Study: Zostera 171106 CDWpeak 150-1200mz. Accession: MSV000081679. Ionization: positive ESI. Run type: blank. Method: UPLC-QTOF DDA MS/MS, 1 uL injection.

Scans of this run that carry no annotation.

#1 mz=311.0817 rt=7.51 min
mz: 172.993, 214.987, 230.873, 250.233, 268.241, 268.261, 271.080, 271.114, 272.047, 273.194, 275.281, 293.284, 294.212, 304.344
INTENSITY: 53, 51, 78, 48, 47, 61, 70, 54, 96, 92, 100, 87, 61, 75

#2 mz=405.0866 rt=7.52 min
mz: 257.940, 284.274, 285.265, 305.176, 322.142, 323.169, 325.133, 325.153, 326.198, 327.153, 363.221, 365.131, 366.143, 367.186
INTENSITY: 44, 53, 28, 35, 25, 37, 100, 25, 24, 57, 26, 88, 28, 27

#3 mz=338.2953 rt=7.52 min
mz: 163.149, 173.000, 198.189, 226.217, 233.228, 254.249, 268.259, 282.285, 301.076, 301.136, 303.308, 304.308, 321.318, 322.324
INTENSITY: 5, 4, 8, 4, 4, 5, 6, 7, 100, 6, 42, 14, 46, 12

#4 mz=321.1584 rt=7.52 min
mz: 183.098, 238.891, 239.893, 240.892, 241.887, 244.041, 262.963, 279.095, 280.100, 282.983, 283.959, 284.110, 284.295, 303.249
INTENSITY: 21, 18, 23, 24, 100, 20, 17, 49, 16, 16, 23, 21, 27, 17

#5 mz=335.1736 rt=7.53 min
mz: 163.145, 169.027, 184.174, 187.010, 198.185, 209.188, 226.219, 303.306, 304.312, 321.316, 322.317
INTENSITY: 10, 25, 10, 12, 10, 11, 10, 95, 24, 100, 19

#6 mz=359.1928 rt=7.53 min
mz: 211.962, 261.059, 278.085, 302.091, 317.108, 318.110, 318.128, 319.099, 319.111, 319.230, 320.101, 340.360
INTENSITY: 8, 3, 7, 11, 100, 19, 6, 9, 23, 3, 5, 9

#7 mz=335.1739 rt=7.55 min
mz: 169.029, 177.164, 191.177, 237.073, 282.277, 293.207, 298.158, 298.174, 303.289, 303.306, 321.318
INTENSITY: 23, 18, 12, 10, 10, 11, 12, 10, 10, 58, 100

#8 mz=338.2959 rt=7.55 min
mz: 177.163, 181.160, 226.227, 233.230, 254.253, 257.135, 268.266, 296.298, 301.077, 303.304, 304.309, 321.317, 322.313, 322.323
INTENSITY: 4, 4, 3, 3, 5, 6, 5, 4, 100, 34, 4, 33, 4, 9

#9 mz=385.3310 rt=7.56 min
mz: 324.327, 325.330, 326.329, 343.123, 343.137, 344.132, 345.134, 368.393
INTENSITY: 100, 18, 1, 2, 6, 2, 2, 2

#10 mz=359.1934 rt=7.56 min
mz: 153.058, 278.079, 279.100, 302.077, 317.108, 317.215, 318.108, 319.101, 319.113, 319.227, 320.106, 321.095, 321.115, 340.359
INTENSITY: 2, 2, 3, 6, 100, 3, 25, 7, 8, 6, 3, 3, 2, 6

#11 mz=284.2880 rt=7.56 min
mz: 243.136, 243.884, 244.143
INTENSITY: 100, 8, 10

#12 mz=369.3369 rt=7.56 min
mz: 268.264, 283.262, 324.326, 325.332, 329.146, 334.239
INTENSITY: 10, 2, 100, 17, 1, 2

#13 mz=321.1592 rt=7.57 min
mz: 226.145, 240.844, 240.885, 241.888, 242.879, 243.088, 279.097, 279.199, 281.060, 281.176, 283.062, 284.091, 284.298, 307.187
INTENSITY: 21, 17, 30, 100, 24, 39, 78, 18, 20, 53, 25, 18, 19, 27

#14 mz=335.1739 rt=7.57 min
mz: 163.147, 295.171, 303.305, 304.310, 321.316, 321.335, 322.327, 335.178
INTENSITY: 13, 14, 100, 13, 65, 19, 12, 25

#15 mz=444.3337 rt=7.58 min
mz: 155.041, 193.922, 195.920, 241.117, 321.085, 321.136, 322.145, 323.077, 323.092, 325.085, 325.306, 362.160, 363.155, 364.166
INTENSITY: 27, 53, 81, 77, 21, 25, 25, 24, 25, 32, 30, 100, 30, 29

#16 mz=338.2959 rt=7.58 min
mz: 156.141, 163.149, 191.178, 191.189, 251.237, 268.267, 301.075, 301.139, 301.218, 303.307, 304.322, 321.315, 322.319, 331.919
INTENSITY: 6, 7, 4, 4, 7, 5, 100, 5, 4, 40, 5, 45, 14, 5

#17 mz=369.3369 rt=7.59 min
mz: 268.266, 269.263, 269.272, 291.182, 310.307, 324.327, 325.333, 326.340, 334.233, 334.247, 369.342
INTENSITY: 8, 1, 1, 1, 1, 100, 24, 2, 1, 1, 1

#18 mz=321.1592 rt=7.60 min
mz: 207.178, 216.158, 240.886, 241.021, 241.035, 241.881, 241.893, 242.075, 279.098, 281.165, 281.188, 282.324, 284.120, 284.297
INTENSITY: 25, 26, 79, 27, 23, 96, 50, 31, 100, 39, 28, 23, 27, 43

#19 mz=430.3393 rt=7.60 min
mz: 311.294, 312.298, 313.301
INTENSITY: 100, 18, 2

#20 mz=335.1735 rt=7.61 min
mz: 163.146, 303.305, 321.318
INTENSITY: 18, 83, 100

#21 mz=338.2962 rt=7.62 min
mz: 163.145, 170.161, 177.162, 296.294, 301.076, 301.229, 303.302, 303.321, 304.303, 304.316, 321.204, 321.308, 321.321, 322.317
INTENSITY: 6, 5, 5, 6, 100, 7, 29, 7, 7, 6, 5, 16, 24, 10

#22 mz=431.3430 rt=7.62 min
mz: 311.295, 312.298, 313.301
INTENSITY: 100, 24, 2

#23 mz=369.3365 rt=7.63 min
mz: 161.133, 183.143, 268.262, 269.276, 283.255, 290.857, 291.188, 311.299, 324.327, 325.331, 327.164, 328.090, 329.209, 354.333
INTENSITY: 1, 1, 13, 2, 3, 1, 2, 3, 100, 18, 1, 2, 2, 1

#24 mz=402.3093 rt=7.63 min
mz: 283.264, 284.269, 285.265, 323.132, 364.146, 365.147, 365.183
INTENSITY: 100, 16, 2, 1, 1, 2, 1

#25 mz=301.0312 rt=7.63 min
mz: 177.167, 181.059, 201.168, 259.159, 259.251, 260.167, 261.183, 261.230, 263.206, 264.197, 264.256, 283.297, 286.217, 286.234
INTENSITY: 33, 52, 75, 32, 100, 34, 34, 38, 40, 59, 40, 33, 46, 35

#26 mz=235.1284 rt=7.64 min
mz: 154.964, 154.974, 155.973, 194.952, 195.006, 195.121, 195.993, 196.002, 196.980, 197.176, 208.096, 219.175, 219.205, 219.214
INTENSITY: 100, 44, 30, 51, 12, 20, 19, 17, 12, 16, 13, 16, 15, 47

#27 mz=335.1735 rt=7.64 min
mz: 163.150, 169.028, 193.199, 303.306, 304.315, 321.315
INTENSITY: 15, 13, 17, 77, 12, 100

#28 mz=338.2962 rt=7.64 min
mz: 205.192, 209.193, 233.230, 254.291, 268.262, 301.077, 301.148, 303.304, 304.301, 304.310, 308.336, 321.314, 321.326, 322.316
INTENSITY: 4, 4, 6, 3, 4, 100, 4, 39, 9, 5, 7, 33, 20, 5

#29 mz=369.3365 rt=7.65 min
mz: 268.257, 268.268, 269.272, 283.267, 291.181, 310.303, 313.120, 324.328, 325.332, 328.251, 329.186, 330.235, 331.183, 354.362
INTENSITY: 5, 10, 2, 2, 2, 3, 1, 100, 21, 2, 2, 3, 5, 3

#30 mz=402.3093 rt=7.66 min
mz: 281.183, 283.263, 284.268, 322.121, 322.154, 323.126, 324.164, 363.085, 363.204, 364.120, 364.141, 365.127, 365.150, 365.177
INTENSITY: 1, 100, 18, 1, 1, 1, 1, 2, 1, 2, 6, 3, 1, 2

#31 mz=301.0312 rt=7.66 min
mz: 158.101, 166.932, 173.025, 213.124, 238.140, 240.240, 258.225, 259.207, 263.197, 286.217, 286.252, 287.214, 287.246, 291.220
INTENSITY: 38, 47, 45, 70, 42, 93, 97, 40, 67, 66, 100, 51, 49, 63

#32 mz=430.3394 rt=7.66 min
mz: 311.294, 312.297, 313.302
INTENSITY: 100, 19, 2

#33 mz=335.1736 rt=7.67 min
mz: 184.180, 191.176, 303.306, 304.308, 321.301, 321.315, 322.327
INTENSITY: 15, 19, 73, 20, 22, 100, 18

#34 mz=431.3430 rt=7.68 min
mz: 311.295, 312.298, 313.302
INTENSITY: 100, 24, 2

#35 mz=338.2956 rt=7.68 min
mz: 165.131, 170.151, 233.228, 240.235, 251.228, 296.295, 298.242, 301.074, 301.137, 301.239, 303.306, 304.316, 321.317, 322.320
INTENSITY: 4, 4, 4, 4, 4, 5, 6, 100, 5, 6, 42, 11, 37, 12

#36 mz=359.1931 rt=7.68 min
mz: 268.300, 310.348, 319.224, 322.353, 323.360, 340.352, 340.368, 341.362
INTENSITY: 19, 20, 58, 28, 15, 100, 87, 71

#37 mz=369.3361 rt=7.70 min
mz: 242.256, 245.222, 268.263, 269.258, 269.272, 283.267, 308.698, 311.299, 324.326, 325.314, 325.332, 326.335, 327.260, 329.215
INTENSITY: 3, 2, 28, 2, 4, 4, 3, 2, 100, 4, 20, 2, 2, 3

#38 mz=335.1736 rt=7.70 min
mz: 195.127, 303.305, 321.317, 335.169
INTENSITY: 17, 100, 96, 17

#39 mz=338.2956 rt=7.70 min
mz: 165.173, 237.220, 247.245, 268.266, 292.205, 301.075, 301.137, 301.238, 303.303, 304.307, 304.323, 321.227, 321.316, 322.333
INTENSITY: 4, 4, 4, 8, 4, 100, 4, 8, 27, 7, 3, 3, 33, 4

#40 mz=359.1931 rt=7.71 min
mz: 268.303, 269.308, 310.338, 310.351, 311.346, 317.210, 318.212, 319.220, 319.235, 322.280, 322.347, 340.358, 341.363, 342.362
INTENSITY: 10, 2, 2, 7, 2, 8, 3, 3, 3, 2, 7, 100, 21, 3

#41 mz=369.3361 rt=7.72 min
mz: 212.056, 240.977, 268.252, 268.266, 269.274, 286.878, 324.328, 325.330, 328.161, 329.211, 334.234, 339.343, 354.378, 355.172
INTENSITY: 2, 2, 5, 13, 3, 2, 100, 22, 3, 2, 2, 2, 2, 3

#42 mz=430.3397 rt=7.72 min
mz: 310.312, 311.295, 312.298, 313.301
INTENSITY: 1, 100, 20, 2

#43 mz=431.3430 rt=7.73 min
mz: 311.295, 312.297, 313.303
INTENSITY: 100, 22, 2

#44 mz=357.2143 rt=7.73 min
mz: 268.305, 310.341, 310.353, 319.223, 319.237, 322.345, 323.347, 340.358, 341.365
INTENSITY: 15, 5, 7, 9, 4, 11, 4, 100, 29

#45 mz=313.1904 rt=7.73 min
mz: 213.210, 233.902, 254.250, 273.252, 275.210, 277.224, 297.316
INTENSITY: 60, 74, 57, 65, 100, 63, 56

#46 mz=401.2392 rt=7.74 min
mz: 261.043, 281.248, 283.263, 284.257, 284.270, 284.283, 311.293, 312.298, 359.196, 401.236
INTENSITY: 1, 1, 100, 4, 12, 3, 8, 2, 1, 2

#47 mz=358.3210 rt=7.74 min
mz: 268.300, 268.310, 276.896, 310.349, 317.207, 319.158, 319.212, 319.228, 320.230, 321.254, 322.347, 340.358, 341.364, 342.368
INTENSITY: 26, 11, 3, 11, 10, 3, 5, 28, 5, 3, 8, 100, 31, 4

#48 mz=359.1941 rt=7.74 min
mz: 268.295, 268.308, 317.213, 319.232, 320.226, 340.358, 341.362
INTENSITY: 36, 36, 7, 31, 9, 100, 28

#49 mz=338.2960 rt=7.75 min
mz: 163.149, 167.140, 191.179, 226.220, 257.100, 259.093, 299.117, 299.206, 301.076, 301.141, 303.304, 304.306, 321.317, 322.318
INTENSITY: 3, 3, 3, 4, 3, 2, 3, 3, 79, 100, 20, 3, 25, 5

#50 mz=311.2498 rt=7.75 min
mz: 198.900, 229.032, 254.907, 268.267, 269.210, 269.254, 270.133, 270.285, 271.164, 272.025, 273.049, 273.184, 294.241, 294.256
INTENSITY: 25, 42, 31, 27, 100, 31, 52, 27, 26, 32, 27, 27, 32, 34

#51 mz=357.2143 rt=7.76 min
mz: 268.301, 269.306, 310.342, 312.681, 315.198, 317.106, 317.222, 319.107, 319.219, 320.267, 322.346, 323.356, 340.358, 341.364
INTENSITY: 52, 3, 7, 3, 4, 3, 3, 3, 8, 3, 3, 5, 100, 29

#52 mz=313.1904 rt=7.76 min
mz: 178.964, 178.971, 219.993, 229.208, 231.035, 233.020, 233.849, 234.939, 256.892, 270.247, 275.230, 276.057, 283.328, 296.336
INTENSITY: 10, 8, 81, 6, 8, 6, 6, 8, 7, 5, 6, 100, 6, 15

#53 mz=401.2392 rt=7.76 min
mz: 219.982, 261.042, 283.265, 284.269, 285.273, 311.296, 311.317, 312.297, 313.313, 362.264, 363.114, 364.135, 382.410, 384.391
INTENSITY: 1, 6, 100, 18, 5, 34, 2, 7, 2, 1, 2, 1, 3, 2

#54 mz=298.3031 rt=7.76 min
mz: 215.894, 261.167
INTENSITY: 83, 100

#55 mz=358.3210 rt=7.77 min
mz: 268.302, 269.302, 310.345, 317.211, 319.231, 320.124, 322.335, 322.349, 323.359, 333.908, 340.358, 341.360, 342.360, 342.376
INTENSITY: 30, 6, 4, 6, 4, 3, 1, 6, 3, 2, 100, 23, 2, 3

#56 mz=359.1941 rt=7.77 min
mz: 268.301, 269.303, 296.328, 296.343, 310.345, 315.197, 317.206, 319.226, 322.344, 323.352, 340.358, 341.356, 341.372, 342.376
INTENSITY: 22, 2, 2, 2, 8, 2, 3, 3, 4, 2, 100, 14, 8, 2

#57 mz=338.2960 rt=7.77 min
mz: 301.076, 301.141, 301.237, 303.307, 304.312, 310.344, 321.315, 322.325
INTENSITY: 22, 100, 1, 8, 1, 1, 9, 2

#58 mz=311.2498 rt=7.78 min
mz: 212.129, 225.163, 230.857, 230.893, 235.205, 252.235, 269.194, 269.207, 270.214, 270.253, 272.065, 273.191, 293.286, 296.339
INTENSITY: 33, 32, 58, 31, 37, 32, 29, 29, 35, 27, 36, 43, 55, 100

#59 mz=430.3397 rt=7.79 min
mz: 311.294, 312.299, 313.298
INTENSITY: 100, 24, 1

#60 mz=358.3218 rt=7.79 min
mz: 185.079, 268.302, 269.307, 296.331, 310.350, 317.209, 319.225, 320.232, 322.345, 322.366, 323.353, 340.358, 341.362, 342.367
INTENSITY: 1, 12, 2, 4, 6, 3, 4, 1, 9, 1, 2, 100, 22, 2

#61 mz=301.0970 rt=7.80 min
mz: 189.133, 191.177, 191.186, 199.013, 209.188, 217.919, 218.890, 240.099, 261.174, 262.131, 262.148, 262.270, 263.155, 286.222
INTENSITY: 11, 11, 20, 16, 13, 25, 10, 16, 11, 21, 100, 10, 12, 28

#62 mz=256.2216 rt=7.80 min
mz: 161.132, 190.987, 191.192, 196.192, 198.116, 199.993, 215.022, 215.886, 216.042, 216.109, 219.050, 219.141, 230.251, 241.196
INTENSITY: 57, 69, 54, 55, 63, 86, 66, 62, 66, 57, 62, 66, 100, 78

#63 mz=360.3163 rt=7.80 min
mz: 185.078, 268.303, 269.299, 308.254, 311.352, 319.213, 319.229, 320.228, 323.350, 341.361, 342.367
INTENSITY: 10, 62, 27, 10, 10, 14, 24, 15, 26, 100, 18

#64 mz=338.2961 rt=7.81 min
mz: 163.148, 177.163, 193.199, 215.891, 282.279, 296.268, 296.295, 301.077, 301.142, 303.303, 303.314, 310.337, 321.317, 322.324
INTENSITY: 8, 4, 4, 4, 4, 3, 3, 100, 83, 17, 6, 3, 29, 10

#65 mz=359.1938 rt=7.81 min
mz: 185.083, 268.289, 268.303, 269.316, 310.340, 319.207, 319.226, 322.342, 322.358, 323.351, 340.360, 341.362
INTENSITY: 7, 3, 11, 4, 4, 4, 7, 7, 7, 5, 100, 19

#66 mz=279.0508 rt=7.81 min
mz: 195.131, 201.050, 213.889, 235.170, 236.174, 237.178, 238.977, 240.024, 240.976, 241.884
INTENSITY: 4, 13, 4, 13, 100, 8, 4, 4, 7, 12

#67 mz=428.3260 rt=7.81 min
mz: 309.280, 310.289, 311.295, 312.299, 324.327, 325.330, 326.332
INTENSITY: 4, 1, 100, 15, 56, 16, 2

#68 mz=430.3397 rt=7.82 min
mz: 311.295, 312.298, 313.305, 325.331, 326.333
INTENSITY: 100, 20, 2, 1, 3

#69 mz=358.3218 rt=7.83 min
mz: 185.080, 211.962, 268.299, 269.304, 296.330, 310.358, 311.355, 317.200, 317.214, 319.229, 322.353, 340.290, 340.358, 341.363
INTENSITY: 12, 8, 13, 7, 4, 8, 5, 5, 13, 11, 12, 5, 100, 21

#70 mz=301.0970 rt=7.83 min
mz: 191.178, 209.188, 210.191, 227.202, 262.134, 262.149, 263.146, 263.161, 263.203, 272.080, 283.217, 283.234, 285.229, 286.224
INTENSITY: 100, 71, 15, 10, 18, 99, 21, 20, 10, 9, 11, 28, 11, 17

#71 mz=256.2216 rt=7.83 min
mz: 165.163, 171.115, 173.098, 176.006, 185.137, 198.109, 203.108, 214.040, 215.035, 215.146, 215.231, 217.162, 230.249, 240.238
INTENSITY: 45, 33, 31, 44, 33, 28, 100, 75, 39, 42, 37, 33, 94, 30

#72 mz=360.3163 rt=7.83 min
mz: 268.305, 301.725, 302.237, 319.227, 320.228, 321.206, 323.195, 341.354, 341.371, 355.280
INTENSITY: 100, 15, 17, 28, 33, 15, 14, 17, 33, 26

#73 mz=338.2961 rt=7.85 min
mz: 163.150, 177.163, 205.195, 212.205, 233.231, 282.280, 296.297, 301.075, 301.139, 303.304, 304.305, 321.314, 322.312, 322.326
INTENSITY: 5, 5, 6, 5, 7, 6, 10, 100, 24, 32, 6, 40, 5, 10

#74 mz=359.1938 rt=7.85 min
mz: 268.306, 317.209, 319.224, 340.355, 341.360
INTENSITY: 29, 44, 39, 100, 19

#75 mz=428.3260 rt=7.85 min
mz: 309.281, 311.295, 312.298, 324.326, 325.329, 326.333
INTENSITY: 1, 24, 4, 100, 25, 2

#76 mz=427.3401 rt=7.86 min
mz: 309.279, 311.294, 312.300, 324.326, 325.330, 326.334
INTENSITY: 2, 27, 2, 100, 18, 2

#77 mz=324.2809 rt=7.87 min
mz: 186.219, 215.886, 215.899, 217.888, 243.885, 244.885, 245.882, 284.296, 285.104, 285.167, 285.177, 286.102, 286.168
INTENSITY: 5, 8, 4, 4, 100, 13, 22, 10, 29, 10, 4, 5, 5

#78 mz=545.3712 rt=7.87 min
mz: 378.290, 410.378, 446.356, 447.359, 448.354, 449.358, 486.388, 487.392, 488.385, 489.385
INTENSITY: 2, 3, 100, 24, 28, 5, 56, 15, 16, 3

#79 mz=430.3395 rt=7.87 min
mz: 311.295, 312.299, 313.309, 325.339, 326.334
INTENSITY: 100, 16, 1, 1, 2

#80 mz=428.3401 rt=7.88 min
mz: 309.281, 311.294, 312.298, 324.326, 325.329, 326.335
INTENSITY: 7, 79, 14, 100, 28, 3

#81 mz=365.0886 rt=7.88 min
mz: 173.102, 229.193, 282.014, 283.966, 285.103, 285.113, 286.107, 308.260, 321.207, 324.315, 324.330, 327.177, 328.186, 328.269
INTENSITY: 21, 27, 24, 20, 22, 34, 27, 21, 24, 34, 100, 61, 20, 36

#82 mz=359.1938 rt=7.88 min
mz: 268.300, 319.216, 319.231, 340.362, 341.358
INTENSITY: 61, 25, 22, 100, 22

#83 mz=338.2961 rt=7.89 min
mz: 163.150, 167.145, 215.880, 257.113, 258.874, 297.237, 299.107, 301.075, 301.139, 303.306, 304.301, 321.317, 322.312, 322.325
INTENSITY: 5, 3, 3, 4, 3, 4, 4, 100, 11, 34, 5, 24, 4, 4

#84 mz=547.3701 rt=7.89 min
mz: 410.375, 411.388, 424.148, 446.354, 447.362, 448.355, 449.358, 450.352, 487.392, 488.384, 488.402, 489.377, 489.399, 490.399
INTENSITY: 5, 3, 6, 4, 74, 100, 25, 3, 49, 55, 25, 8, 8, 4

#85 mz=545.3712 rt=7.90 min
mz: 378.296, 410.363, 410.382, 411.399, 446.357, 447.362, 448.354, 449.359, 486.388, 487.392, 488.387, 489.383, 489.402
INTENSITY: 1, 2, 4, 1, 100, 25, 30, 9, 55, 15, 15, 1, 2

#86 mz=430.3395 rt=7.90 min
mz: 310.317, 311.294, 312.298, 313.306
INTENSITY: 2, 100, 18, 2

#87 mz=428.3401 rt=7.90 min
mz: 309.281, 310.312, 311.295, 312.298, 312.312, 313.301, 324.326, 325.330
INTENSITY: 8, 3, 100, 15, 3, 1, 41, 11

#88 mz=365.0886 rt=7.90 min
mz: 196.032, 203.050, 214.000, 236.007, 284.109, 285.102, 285.940, 320.229, 324.144, 324.320, 324.330, 325.206, 327.083, 327.174
INTENSITY: 32, 43, 34, 39, 31, 99, 37, 49, 40, 72, 100, 41, 46, 68

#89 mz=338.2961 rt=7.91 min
mz: 163.146, 170.153, 177.162, 195.173, 247.243, 298.140, 301.075, 301.143, 303.302, 303.316, 303.330, 304.312, 321.315, 322.329
INTENSITY: 8, 4, 5, 4, 4, 4, 100, 15, 26, 16, 4, 8, 25, 5

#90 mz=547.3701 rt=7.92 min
mz: 278.870, 380.292, 410.389, 432.019, 446.359, 447.340, 447.364, 448.357, 449.349, 449.366, 487.394, 488.393, 489.387, 547.377
INTENSITY: 8, 7, 8, 6, 11, 13, 78, 100, 14, 22, 52, 47, 29, 17

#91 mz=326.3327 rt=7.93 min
mz: 215.895, 243.885, 244.884, 245.880, 246.882, 285.104, 285.161, 285.173
INTENSITY: 8, 100, 17, 35, 8, 27, 10, 12
